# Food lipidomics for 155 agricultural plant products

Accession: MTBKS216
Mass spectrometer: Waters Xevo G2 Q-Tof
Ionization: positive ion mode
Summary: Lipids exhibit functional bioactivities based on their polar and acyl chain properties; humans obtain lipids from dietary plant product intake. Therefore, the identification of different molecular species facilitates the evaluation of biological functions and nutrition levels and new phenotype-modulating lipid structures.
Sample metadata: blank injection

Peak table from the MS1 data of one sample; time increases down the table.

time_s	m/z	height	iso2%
171	181.158	3.7e2	-
171	197.005	3.6e2	-
171	191.139	3.5e2	-
171	227.204	3.4e2	-
171	328.329	4.5e2	-
171	567.393	3.5e2	-
171	149.022	3.0e2	-
171	197.000	4.5e2	-
171	359.317	1.4e2	-
171	171.134	1.4e2	-
171	279.097	1.3e2	-
171	129.100	1.3e2	-
172	181.162	2.6e2	-
172	392.288	2.3e2	-
172	146.984	1.7e2	-
173	171.148	3.0e2	-
173	271.272	2.5e2	-
173	182.987	4.1e2	-
173	458.385	1.4e2	-
173	193.160	1.3e2	-
173	149.026	4.1e2	-
173	341.310	1.6e2	-
173	265.145	1.4e2	-
173	198.162	1.8e2	-
174	328.322	4.2e2	-
174	171.153	3.7e2	-
174	207.155	1.4e2	-
174	688.484	1.2e2	-
174	144.983	2.9e2	-
174	690.510	2.7e2	-
174	139.111	3.4e2	-
174	199.169	2.1e2	-
176	567.388	4.2e2	-
176	399.325	2.2e2	-
176	198.159	1.8e2	-
176	171.138	1.5e2	-
176	140.082	1.5e2	-
177	207.154	2.1e2	-
177	338.345	1.3e2	-
177	118.085	1.9e2	-
